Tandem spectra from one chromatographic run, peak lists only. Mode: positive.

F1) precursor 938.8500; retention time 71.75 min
above 20% of base peak: m/z 593.6184 / 625.6161 / 626.6504 / 627.6252 / 653.6848 / 654.7260 / 655.6268 / 656.6182 / 682.6722 / 921.8147

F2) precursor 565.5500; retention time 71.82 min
5-20%: m/z 141.0553
above 20% of base peak: m/z 155.1398 / 169.1834 / 239.2465 / 253.2171 / 281.2276 / 291.2986 / 297.3590 / 309.2363 / 547.5408

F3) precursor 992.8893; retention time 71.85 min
below 5%: m/z 635.6376
5-20%: m/z 644.3251 / 646.7749 / 663.9014 / 693.8828 / 907.7437 / 957.8213 / 974.9110
above 20% of base peak: m/z 645.7271 / 975.9542

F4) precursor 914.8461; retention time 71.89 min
above 20% of base peak: m/z 601.5709 / 602.6117 / 627.6539 / 628.5485 / 629.5828 / 630.5927 / 631.6924 / 632.6272 / 896.9718 / 897.9466

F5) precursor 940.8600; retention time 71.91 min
5-20%: m/z 593.5116 / 595.6451 / 653.5989 / 655.7028 / 656.8774 / 855.8863
above 20% of base peak: m/z 594.6636 / 922.9368 / 923.9414 / 940.8615

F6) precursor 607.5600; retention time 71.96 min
below 5%: m/z 151.1722
5-20%: m/z 239.1880 / 249.1976 / 265.2033 / 266.1797 / 268.2469 / 295.2848 / 495.3683
above 20% of base peak: m/z 267.2199 / 551.3450

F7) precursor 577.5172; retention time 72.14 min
5-20%: m/z 123.0935 / 149.1449 / 151.0690 / 313.2336 / 568.9615
above 20% of base peak: m/z 239.1744 / 247.1897 / 265.2157 / 321.2997 / 503.5620

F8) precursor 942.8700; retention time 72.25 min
5-20%: m/z 594.7564 / 640.7064 / 655.5586 / 659.6483 / 661.7222 / 685.6780 / 687.6562
above 20% of base peak: m/z 924.9290 / 925.9471 / 942.8675

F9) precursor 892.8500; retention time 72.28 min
5-20%: m/z 565.5972 / 577.5627 / 761.6633
above 20% of base peak: m/z 579.5831 / 591.5861 / 592.6330 / 593.6506 / 605.5559 / 619.5821 / 875.8929

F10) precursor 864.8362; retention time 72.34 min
5-20%: m/z 537.5536 / 551.5165 / 579.5432 / 593.6606 / 605.6381
above 20% of base peak: m/z 563.5136 / 565.5694 / 577.5305 / 591.5729 / 847.8268

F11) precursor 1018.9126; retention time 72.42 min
5-20%: m/z 623.6880 / 626.7060 / 649.7061 / 651.5688 / 719.8124 / 735.7971 / 736.6857
above 20% of base peak: m/z 673.7102 / 1001.9454 / 1018.9247

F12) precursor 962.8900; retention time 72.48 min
above 20% of base peak: m/z 577.5519 / 578.5569 / 579.5598 / 607.6092 / 661.6653 / 662.6711 / 663.6683 / 688.6653 / 689.6985 / 945.9461

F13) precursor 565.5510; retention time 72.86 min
5-20%: m/z 155.1503 / 183.1395 / 239.2536 / 547.5063
above 20% of base peak: m/z 169.1512 / 253.2105 / 281.2236 / 291.3227 / 297.2206 / 309.2534

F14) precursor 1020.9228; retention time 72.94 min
5-20%: m/z 674.7985 / 719.8497 / 919.7130 / 986.1634 / 1002.8298
above 20% of base peak: m/z 663.6448 / 673.6658 / 721.8267 / 1003.9985 / 1020.9247

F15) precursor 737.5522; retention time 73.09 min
5-20%: m/z 301.2350 / 613.5742 / 677.5164 / 720.5947
above 20% of base peak: m/z 184.0161 / 263.3124 / 475.3699 / 591.6161 / 663.5440 / 719.6343

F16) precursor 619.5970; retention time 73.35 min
5-20%: m/z 149.1554 / 151.1154 / 179.1800 / 281.2966 / 337.3466
above 20% of base peak: m/z 345.3484 / 363.3637 / 373.3700 / 391.4218 / 619.6039

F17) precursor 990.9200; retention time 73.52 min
above 20% of base peak: m/z 578.5580 / 606.6096 / 607.5854 / 688.6976 / 689.6851 / 690.6977 / 691.7161 / 716.7130 / 717.7159 / 973.9702

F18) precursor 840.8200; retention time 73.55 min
5-20%: m/z 235.9244 / 553.5676 / 677.7296
above 20% of base peak: m/z 565.6945 / 566.5932 / 567.6731 / 655.5840 / 781.7343 / 822.9457 / 823.9482

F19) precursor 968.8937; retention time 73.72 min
above 20% of base peak: m/z 573.5882 / 599.5977 / 600.6033 / 621.6797 / 686.5255 / 711.7582 / 712.7557 / 883.7092 / 950.8763 / 952.0009

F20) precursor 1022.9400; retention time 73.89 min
below 5%: m/z 721.7883
5-20%: m/z 676.7715 / 677.8086 / 691.9177 / 692.8505 / 738.6740 / 749.7517 / 1005.4437
above 20% of base peak: m/z 675.7591 / 1006.0773

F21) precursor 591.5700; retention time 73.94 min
5-20%: m/z 155.1186 / 307.3462
above 20% of base peak: m/z 253.1905 / 265.1729 / 279.3425 / 309.3631 / 335.3379 / 535.3770 / 573.5165 / 574.5480

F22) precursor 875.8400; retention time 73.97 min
5-20%: m/z 593.6663 / 602.5507 / 604.6357 / 647.7333
above 20% of base peak: m/z 575.5231 / 576.5264 / 578.6392 / 591.5707 / 619.6155 / 858.8599

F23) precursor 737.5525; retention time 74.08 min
5-20%: m/z 183.9983 / 301.2292 / 369.3026 / 451.5436 / 475.4961
above 20% of base peak: m/z 263.2191 / 613.6072 / 663.5963 / 701.7236 / 719.6503

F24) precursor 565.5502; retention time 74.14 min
5-20%: m/z 155.1347 / 183.1806 / 547.5567
above 20% of base peak: m/z 239.1956 / 253.3191 / 281.2923 / 291.3210 / 297.3134 / 309.3578 / 548.2708

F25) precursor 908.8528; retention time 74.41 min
below 5%: m/z 606.7299 / 627.6373 / 636.4470 / 648.6324
5-20%: m/z 282.9594
above 20% of base peak: m/z 551.5349 / 579.5795 / 607.6305 / 635.6431 / 649.5806

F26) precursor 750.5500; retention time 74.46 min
5-20%: m/z 359.2769 / 361.3410 / 365.3581 / 609.6135 / 707.5593
above 20% of base peak: m/z 364.2476 / 387.2772 / 390.2650 / 392.3350 / 732.5485

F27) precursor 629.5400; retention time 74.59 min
below 5%: m/z 163.1559 / 346.3111 / 573.6398
5-20%: m/z 267.2707 / 271.2240 / 289.2088
above 20% of base peak: m/z 341.2760 / 342.2887 / 343.2919 / 345.3353

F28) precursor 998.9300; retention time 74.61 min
above 20% of base peak: m/z 538.7463 / 631.4547 / 670.0477 / 671.6998 / 714.0452 / 725.7003 / 913.9687 / 939.2314 / 980.8511 / 981.9478

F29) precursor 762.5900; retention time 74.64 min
below 5%: m/z 478.4149 / 621.5680 / 719.5656 / 744.7558
5-20%: m/z 186.1260 / 378.2707 / 577.5432
above 20% of base peak: m/z 184.0149 / 185.1208

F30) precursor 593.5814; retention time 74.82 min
above 20% of base peak: m/z 155.1156 / 183.1839 / 197.1780 / 211.2569 / 225.2473 / 281.2553 / 297.2703 / 319.3968 / 337.3331 / 585.1693

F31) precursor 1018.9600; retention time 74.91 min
5-20%: m/z 603.6247 / 606.6591 / 633.6189 / 691.7731
above 20% of base peak: m/z 604.5747 / 605.5737 / 717.7404 / 718.7158 / 719.7195 / 1002.0334

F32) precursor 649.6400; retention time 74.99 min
above 20% of base peak: m/z 225.1896 / 365.3925 / 373.4203 / 374.3456 / 375.4606 / 391.4662 / 393.4027 / 631.4725 / 632.5453 / 633.4826

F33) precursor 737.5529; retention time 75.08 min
5-20%: m/z 185.1440 / 473.4262 / 613.7371
above 20% of base peak: m/z 263.2542 / 369.3192 / 475.4434 / 591.7477 / 663.5506 / 681.6710 / 720.1252

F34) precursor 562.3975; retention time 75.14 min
5-20%: m/z 461.5539 / 521.2954
above 20% of base peak: m/z 279.3182 / 280.2746 / 420.4800 / 475.2626 / 502.2187 / 526.5497 / 544.5494 / 545.4532

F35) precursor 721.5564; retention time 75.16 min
5-20%: m/z 185.1680 / 581.0054 / 597.8019 / 679.4532 / 703.4844
above 20% of base peak: m/z 184.0793 / 595.4236 / 606.4810 / 661.6059 / 704.5146

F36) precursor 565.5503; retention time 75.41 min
above 20% of base peak: m/z 155.0989 / 169.1545 / 183.1977 / 253.2824 / 281.2703 / 291.2936 / 297.2957 / 309.2951 / 547.5397 / 548.5674

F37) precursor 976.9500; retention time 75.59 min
5-20%: m/z 605.5727 / 619.6933 / 676.8253 / 958.7003
above 20% of base peak: m/z 577.5432 / 591.6606 / 631.6802 / 677.8276 / 703.7422 / 959.9424

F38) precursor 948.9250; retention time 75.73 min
5-20%: m/z 563.5126 / 661.7160 / 663.6386 / 664.6365
above 20% of base peak: m/z 603.6934 / 649.6300 / 675.6439 / 677.7103 / 931.8502 / 948.9175

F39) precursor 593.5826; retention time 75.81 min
5-20%: m/z 169.1590 / 183.1461 / 211.2185 / 253.1931 / 267.3024 / 575.6285 / 576.5700
above 20% of base peak: m/z 309.3139 / 325.3750 / 585.0932

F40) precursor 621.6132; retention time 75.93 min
above 20% of base peak: m/z 169.1383 / 183.2067 / 211.1765 / 239.1892 / 253.3177 / 297.3512 / 309.2845 / 347.4103 / 365.3547 / 603.5405

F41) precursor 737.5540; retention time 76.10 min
5-20%: m/z 185.0809 / 591.6481 / 665.0744 / 681.4940
above 20% of base peak: m/z 263.2214 / 475.3586 / 601.5900 / 613.6492 / 663.5103 / 719.6649

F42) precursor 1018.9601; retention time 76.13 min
5-20%: m/z 635.6717 / 663.7244 / 689.6849 / 691.6608 / 745.7681 / 1001.9608
above 20% of base peak: m/z 605.5627 / 633.5933 / 717.7080 / 719.7244

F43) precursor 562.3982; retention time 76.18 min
above 20% of base peak: m/z 279.3062 / 414.4596 / 442.2469 / 446.6595 / 475.3093 / 502.7455 / 506.2820 / 526.6285 / 544.3593 / 545.3423

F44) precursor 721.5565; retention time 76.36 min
5-20%: m/z 575.5790 / 580.5558 / 597.4710 / 660.6934
above 20% of base peak: m/z 183.9932 / 185.0448 / 595.3304 / 606.4050 / 661.4313 / 704.5670

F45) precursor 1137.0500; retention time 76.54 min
below 5%: m/z 864.8686
5-20%: m/z 833.8920 / 861.8885
above 20% of base peak: m/z 834.7988 / 835.8926 / 862.8506 / 863.8311

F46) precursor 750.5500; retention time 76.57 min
below 5%: m/z 707.5876
5-20%: m/z 359.3000 / 365.1768 / 609.6018
above 20% of base peak: m/z 361.2805 / 364.2585 / 387.3010 / 390.2977 / 392.2964 / 732.5936

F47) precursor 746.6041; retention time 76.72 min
below 5%: m/z 606.5469 / 704.5280 / 728.6207
5-20%: m/z 703.5272
above 20% of base peak: m/z 184.0323 / 605.5820

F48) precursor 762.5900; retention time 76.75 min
below 5%: m/z 378.3067 / 719.5419 / 744.8300 / 745.7149
5-20%: m/z 186.0963 / 577.5691 / 621.6605
above 20% of base peak: m/z 184.0117 / 184.9852

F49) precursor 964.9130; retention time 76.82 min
below 5%: m/z 580.4137 / 664.6920
5-20%: m/z 551.5208
above 20% of base peak: m/z 579.5666 / 663.6590 / 691.7015

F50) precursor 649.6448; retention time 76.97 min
above 20% of base peak: m/z 169.1277 / 183.1526 / 197.1680 / 239.2074 / 267.2247 / 297.2765 / 337.3965 / 393.3809 / 631.6378 / 632.5895

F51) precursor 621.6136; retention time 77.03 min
above 20% of base peak: m/z 197.2125 / 211.1321 / 225.2681 / 253.2981 / 285.3300 / 337.3541 / 365.3996 / 565.4568 / 603.6204 / 604.6929

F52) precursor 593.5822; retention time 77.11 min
5-20%: m/z 281.3134
above 20% of base peak: m/z 183.1473 / 253.2805 / 267.3224 / 319.2897 / 575.5609 / 576.4240 / 577.2611 / 584.9587 / 585.6823

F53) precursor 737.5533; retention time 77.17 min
5-20%: m/z 184.0892 / 475.4219 / 529.5265 / 613.5987 / 664.4609 / 702.6620
above 20% of base peak: m/z 263.2458 / 583.5942 / 663.5167 / 719.7198

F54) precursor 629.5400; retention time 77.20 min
below 5%: m/z 346.2517 / 555.5482 / 612.5524
5-20%: m/z 267.2031 / 271.1983 / 289.2507
above 20% of base peak: m/z 341.2731 / 342.2705 / 343.3668 / 345.2396

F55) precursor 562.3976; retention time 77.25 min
5-20%: m/z 256.1304 / 306.2792 / 488.6502 / 534.0676
above 20% of base peak: m/z 255.2171 / 311.2691 / 340.4200 / 526.8452 / 544.5018 / 545.3542

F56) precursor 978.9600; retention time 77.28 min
5-20%: m/z 374.0283 / 593.5641 / 678.6519 / 753.6158 / 961.8435
above 20% of base peak: m/z 565.5724 / 579.6026 / 677.7222 / 691.7576 / 705.7603

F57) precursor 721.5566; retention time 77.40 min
5-20%: m/z 185.0577 / 469.1567 / 580.5648 / 703.4458
above 20% of base peak: m/z 183.9868 / 595.3867 / 597.5978 / 606.3618 / 661.4621 / 704.5295

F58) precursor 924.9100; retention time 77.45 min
5-20%: m/z 603.6318 / 839.7114
above 20% of base peak: m/z 303.0335 / 577.6101 / 579.5347 / 625.5850 / 651.6278 / 665.6077 / 809.7801 / 907.8124

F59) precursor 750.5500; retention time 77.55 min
below 5%: m/z 266.1671
5-20%: m/z 359.3082 / 361.2939 / 392.3564 / 609.5245 / 707.5660
above 20% of base peak: m/z 364.2607 / 387.2551 / 390.2417 / 732.6234

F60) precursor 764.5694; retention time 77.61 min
5-20%: m/z 186.0103 / 476.5523 / 493.5447 / 521.5621 / 624.8378 / 705.5734
above 20% of base peak: m/z 184.0536 / 378.3226 / 579.5171 / 623.5295

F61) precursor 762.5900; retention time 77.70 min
below 5%: m/z 385.3399 / 621.5925 / 744.6400 / 745.6854
5-20%: m/z 186.1058 / 378.3810 / 719.5619
above 20% of base peak: m/z 184.0096 / 184.9486 / 577.6371

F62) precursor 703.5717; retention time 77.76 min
below 5%: m/z 605.7239 / 686.4011 / 695.5552
5-20%: m/z 339.2774 / 340.4004 / 391.3829
above 20% of base peak: m/z 184.0179 / 364.2669 / 365.2379 / 685.5977

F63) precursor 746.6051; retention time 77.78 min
below 5%: m/z 184.9448 / 481.3500 / 606.6696 / 704.6182 / 728.5332 / 729.6146
5-20%: m/z 703.5508
above 20% of base peak: m/z 183.9976 / 605.5756

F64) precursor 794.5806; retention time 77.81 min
5-20%: m/z 535.6127 / 537.5601 / 551.5591 / 777.6319
above 20% of base peak: m/z 183.9826 / 521.4855 / 523.5164 / 549.5809 / 653.5676 / 735.6041

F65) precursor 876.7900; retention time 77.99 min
below 5%: m/z 578.5063 / 579.5347 / 604.3835
5-20%: m/z 575.5146 / 605.5499 / 859.8241
above 20% of base peak: m/z 577.5273 / 603.5667

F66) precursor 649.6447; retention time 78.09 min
above 20% of base peak: m/z 169.2212 / 197.2387 / 211.2555 / 225.2798 / 253.2926 / 325.3176 / 347.3792 / 593.4398 / 631.7214 / 632.6363

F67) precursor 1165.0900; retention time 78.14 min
5-20%: m/z 861.9094 / 864.6738 / 889.9373
above 20% of base peak: m/z 862.8077 / 863.8158 / 890.9390 / 891.8712

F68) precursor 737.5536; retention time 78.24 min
5-20%: m/z 291.2412
above 20% of base peak: m/z 263.2299 / 457.4033 / 591.5875 / 613.5859 / 614.6729 / 663.5800 / 664.9131 / 719.5458 / 720.5955

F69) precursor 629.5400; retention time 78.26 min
below 5%: m/z 203.2270 / 289.2451 / 346.2777
5-20%: m/z 267.2970 / 271.2153 / 611.6260
above 20% of base peak: m/z 341.2900 / 342.3004 / 343.2852 / 345.2820

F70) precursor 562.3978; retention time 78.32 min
5-20%: m/z 230.1487 / 424.3578 / 432.3534 / 475.2914 / 507.6765 / 516.4890 / 527.4493
above 20% of base peak: m/z 526.3314 / 544.5648 / 545.3944

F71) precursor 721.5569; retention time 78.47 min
5-20%: m/z 469.3765 / 592.4926 / 596.4514 / 703.6469
above 20% of base peak: m/z 184.0386 / 185.1880 / 595.4834 / 606.4659 / 661.5068 / 704.5591

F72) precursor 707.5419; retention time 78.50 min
below 5%: m/z 478.4892 / 566.7081 / 587.5538
5-20%: m/z 186.1324 / 581.3599 / 583.6325 / 592.4554
above 20% of base peak: m/z 184.0417 / 185.0085 / 689.6573

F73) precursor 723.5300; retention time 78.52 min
5-20%: m/z 364.2931 / 365.2768 / 597.4305 / 600.1150 / 663.5542 / 675.1917 / 705.5447 / 706.5328
above 20% of base peak: m/z 599.4847 / 664.5668

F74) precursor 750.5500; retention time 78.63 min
5-20%: m/z 359.3329 / 365.3132 / 609.6074 / 626.6165
above 20% of base peak: m/z 361.2065 / 364.2405 / 387.3348 / 390.2665 / 392.2875 / 732.5709

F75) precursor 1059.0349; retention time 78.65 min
above 20% of base peak: m/z 596.7335 / 787.8542 / 800.0297 / 802.0476 / 804.6051 / 926.7442 / 999.2472 / 1040.4336 / 1041.4227 / 1042.1064

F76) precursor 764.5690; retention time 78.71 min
5-20%: m/z 185.0818 / 507.4667 / 579.6738 / 605.5984
above 20% of base peak: m/z 184.1512 / 378.2837 / 387.2856 / 623.6124 / 705.6754 / 746.8297

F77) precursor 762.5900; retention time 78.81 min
below 5%: m/z 186.1086 / 378.2914 / 385.2817 / 621.6222 / 719.6005
5-20%: m/z 577.6036
above 20% of base peak: m/z 184.0064 / 185.0084

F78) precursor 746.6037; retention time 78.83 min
below 5%: m/z 184.8554 / 649.5356 / 704.4460 / 728.5175 / 729.5476
5-20%: m/z 703.4975
above 20% of base peak: m/z 183.9947 / 605.5608

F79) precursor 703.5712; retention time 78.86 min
below 5%: m/z 339.3352 / 340.4075 / 605.4910 / 686.6525
5-20%: m/z 364.3118 / 365.2029 / 703.5660
above 20% of base peak: m/z 183.9814 / 685.5493

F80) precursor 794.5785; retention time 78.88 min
5-20%: m/z 495.4368 / 537.6200 / 551.7040 / 777.6562
above 20% of base peak: m/z 184.1013 / 521.5399 / 523.4584 / 549.6252 / 653.5685 / 735.5272

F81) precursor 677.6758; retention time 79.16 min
above 20% of base peak: m/z 155.1479 / 239.2315 / 281.3339 / 375.4594 / 393.3628 / 617.4150 / 621.4018 / 659.6251 / 660.5380 / 661.5164

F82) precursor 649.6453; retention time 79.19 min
5-20%: m/z 384.3816 / 393.4511 / 593.5114
above 20% of base peak: m/z 225.2730 / 239.2413 / 339.3358 / 375.3843 / 376.6647 / 631.7557 / 632.8513

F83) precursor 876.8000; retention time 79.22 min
below 5%: m/z 578.6526 / 579.6165
5-20%: m/z 575.4919 / 605.6467 / 859.8224
above 20% of base peak: m/z 577.5327 / 603.5721

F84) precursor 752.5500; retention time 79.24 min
below 5%: m/z 390.4282 / 391.2769 / 393.1043 / 709.5538
5-20%: m/z 364.2370 / 389.3459 / 611.6411
above 20% of base peak: m/z 361.2768 / 392.2706 / 734.6981

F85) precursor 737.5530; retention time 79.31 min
5-20%: m/z 303.3337 / 475.3271 / 509.7018 / 519.3961
above 20% of base peak: m/z 263.2142 / 601.3731 / 613.6472 / 663.5261 / 664.5039 / 719.6791

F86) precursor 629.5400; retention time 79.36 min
below 5%: m/z 269.2063 / 346.2823 / 611.6926
5-20%: m/z 267.2549 / 271.2957 / 289.2695
above 20% of base peak: m/z 341.2815 / 342.2821 / 343.3407 / 345.2693

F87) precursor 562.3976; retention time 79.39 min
5-20%: m/z 406.3407 / 432.2387 / 474.5358 / 508.5109 / 527.5349 / 553.8167
above 20% of base peak: m/z 279.2771 / 431.2726 / 500.5694 / 544.5590

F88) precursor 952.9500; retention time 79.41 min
5-20%: m/z 313.2586 / 603.7054 / 647.7153 / 673.7435
above 20% of base peak: m/z 605.5926 / 607.6470 / 651.7278 / 653.6800 / 867.6825 / 935.9785

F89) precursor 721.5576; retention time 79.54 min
5-20%: m/z 185.0741 / 580.5827 / 703.5185 / 709.9224
above 20% of base peak: m/z 184.0699 / 595.3962 / 597.6212 / 606.5559 / 661.5926 / 704.4826

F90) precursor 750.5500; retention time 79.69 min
5-20%: m/z 359.2913 / 386.6524 / 707.6458
above 20% of base peak: m/z 361.3181 / 364.2545 / 387.2974 / 390.2715 / 392.2809 / 609.6566 / 732.6695

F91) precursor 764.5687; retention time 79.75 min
5-20%: m/z 378.3211 / 387.3963 / 465.4214 / 558.5790 / 705.5740 / 747.5646
above 20% of base peak: m/z 184.0794 / 493.4807 / 623.5786 / 746.6245

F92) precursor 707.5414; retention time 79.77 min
below 5%: m/z 479.4921 / 524.6133 / 687.8459
5-20%: m/z 563.0844 / 581.4294 / 583.6790 / 689.7899 / 690.6608
above 20% of base peak: m/z 184.0860 / 185.0401

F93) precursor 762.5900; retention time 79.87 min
below 5%: m/z 186.1553 / 378.3387 / 719.6115 / 744.6412
5-20%: m/z 185.0876 / 577.5974 / 745.6254
above 20% of base peak: m/z 184.0113

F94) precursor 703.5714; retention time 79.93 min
below 5%: m/z 340.3020 / 391.1832 / 569.1632
5-20%: m/z 339.2852 / 364.2564 / 365.2635
above 20% of base peak: m/z 184.0317 / 685.6688

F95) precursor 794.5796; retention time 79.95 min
5-20%: m/z 535.5394 / 551.6095 / 777.4586
above 20% of base peak: m/z 184.0079 / 495.4934 / 521.5123 / 523.5472 / 549.4688 / 653.6065 / 735.5764

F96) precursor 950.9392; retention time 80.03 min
5-20%: m/z 603.5291 / 653.6238 / 866.2158
above 20% of base peak: m/z 252.1861 / 605.7228 / 651.7180 / 691.6312 / 880.7899 / 915.8828 / 933.6198

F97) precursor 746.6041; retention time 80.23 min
below 5%: m/z 606.5479 / 623.5665 / 649.6968 / 704.5471 / 728.5189 / 729.5360
5-20%: m/z 703.5772
above 20% of base peak: m/z 184.0101 / 605.5508

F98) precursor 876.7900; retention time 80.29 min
below 5%: m/z 549.5045 / 578.4050 / 579.6949
5-20%: m/z 575.5710 / 605.5737 / 859.7800
above 20% of base peak: m/z 577.4994 / 603.5355

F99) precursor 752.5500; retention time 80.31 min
below 5%: m/z 365.2722 / 390.3374 / 735.5140
5-20%: m/z 364.3277 / 389.3925 / 611.5878 / 709.6054 / 734.7033
above 20% of base peak: m/z 361.2273 / 392.2664

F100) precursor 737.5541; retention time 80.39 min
5-20%: m/z 300.2614 / 401.1293 / 475.3695 / 519.3482 / 565.6593 / 591.7664 / 613.5933 / 664.4885 / 694.4144
above 20% of base peak: m/z 263.2963

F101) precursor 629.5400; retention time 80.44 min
below 5%: m/z 611.5780 / 612.6414
5-20%: m/z 163.1229 / 267.2317 / 271.2401 / 289.3311
above 20% of base peak: m/z 341.3025 / 342.2851 / 343.3460 / 345.2599

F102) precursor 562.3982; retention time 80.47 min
5-20%: m/z 238.1822 / 280.2885 / 384.4593 / 432.4725 / 462.0990
above 20% of base peak: m/z 372.2552 / 502.8554 / 544.4624 / 545.4530 / 554.4195

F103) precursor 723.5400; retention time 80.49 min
5-20%: m/z 249.2933 / 359.9464 / 364.2980 / 577.5969 / 625.5236 / 705.6705
above 20% of base peak: m/z 365.2755 / 599.5203 / 664.5275 / 706.5752

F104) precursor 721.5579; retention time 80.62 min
5-20%: m/z 596.4772 / 597.4602 / 694.0480
above 20% of base peak: m/z 184.0416 / 185.1655 / 595.4539 / 606.4579 / 661.6384 / 703.8632 / 704.5330

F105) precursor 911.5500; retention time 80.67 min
below 5%: m/z 287.0147 / 627.5919 / 628.9333 / 669.6389
5-20%: m/z 283.9749 / 629.6928 / 649.5810 / 650.5297
above 20% of base peak: m/z 282.9313 / 651.5560

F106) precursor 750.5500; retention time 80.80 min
5-20%: m/z 359.2491 / 361.3179 / 609.6068 / 707.5377 / 733.5843
above 20% of base peak: m/z 364.2357 / 387.3152 / 390.3081 / 392.3569 / 732.4709

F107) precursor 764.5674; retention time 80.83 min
5-20%: m/z 663.6149 / 705.6944 / 747.7680
above 20% of base peak: m/z 183.9975 / 378.2464 / 387.2950 / 493.5451 / 579.6283 / 623.6548 / 746.7012

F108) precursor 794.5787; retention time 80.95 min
5-20%: m/z 495.4694 / 551.6547 / 776.6923 / 777.7286
above 20% of base peak: m/z 184.0713 / 521.5090 / 523.5401 / 549.5557 / 653.6218 / 735.5386

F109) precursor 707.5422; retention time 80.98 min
below 5%: m/z 561.7609 / 566.7698 / 580.4653 / 602.9220 / 665.2522
5-20%: m/z 185.0679 / 581.4747 / 592.4868 / 689.5304
above 20% of base peak: m/z 184.0173

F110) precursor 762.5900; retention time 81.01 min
below 5%: m/z 371.2863 / 378.3269 / 385.3833 / 621.6932 / 744.5045
5-20%: m/z 185.1044 / 186.0446
above 20% of base peak: m/z 184.0049 / 577.5948

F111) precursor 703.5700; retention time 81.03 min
below 5%: m/z 184.8870 / 340.2751 / 447.4391 / 605.6359
5-20%: m/z 364.2386 / 365.3061 / 686.6066 / 695.1137
above 20% of base peak: m/z 183.9930 / 685.6294

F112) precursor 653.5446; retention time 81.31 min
5-20%: m/z 159.1788
above 20% of base peak: m/z 147.1191 / 227.1068 / 313.3715 / 341.3341 / 369.4325 / 597.5434 / 635.0849 / 635.7859 / 636.5721

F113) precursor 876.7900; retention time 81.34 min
below 5%: m/z 575.6526 / 578.5135 / 579.6467 / 858.6660
5-20%: m/z 605.5742 / 859.7849
above 20% of base peak: m/z 577.4955 / 603.5415

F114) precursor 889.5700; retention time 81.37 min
5-20%: m/z 286.9439 / 607.6896 / 872.7591
above 20% of base peak: m/z 283.0321 / 505.2458 / 589.6677 / 590.6517 / 629.6349 / 758.6356 / 871.6509

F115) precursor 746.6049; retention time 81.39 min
below 5%: m/z 606.4702 / 622.6397 / 623.6381 / 704.5518 / 728.8061 / 729.7043
5-20%: m/z 703.5485
above 20% of base peak: m/z 184.0238 / 605.5710

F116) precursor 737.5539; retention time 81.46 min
5-20%: m/z 319.2091 / 457.3669 / 475.2812 / 519.4042 / 601.8470 / 608.6249
above 20% of base peak: m/z 263.2313 / 613.6363 / 663.6660 / 719.7809

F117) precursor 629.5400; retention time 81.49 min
below 5%: m/z 163.1484 / 346.2519 / 555.5067 / 612.5295
5-20%: m/z 267.3365 / 289.2813
above 20% of base peak: m/z 341.3063 / 342.3920 / 343.3935 / 345.2232

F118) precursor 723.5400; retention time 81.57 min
5-20%: m/z 364.3091 / 365.2067 / 577.5717 / 597.4807 / 600.6073 / 625.7538 / 664.5729 / 705.5983
above 20% of base peak: m/z 599.5863 / 706.5230

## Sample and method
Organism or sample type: Homo sapiens
MS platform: LTQ Orbitrap Velos
Preparation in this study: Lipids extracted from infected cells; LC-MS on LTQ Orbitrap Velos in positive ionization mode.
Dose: MOI 5
Strain: 2B4
Method: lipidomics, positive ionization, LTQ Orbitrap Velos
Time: 12 h post-infection
Material: cells
Treatment: icSARS-CoV infection
Project: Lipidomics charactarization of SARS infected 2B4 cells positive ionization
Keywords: proteomics
Repository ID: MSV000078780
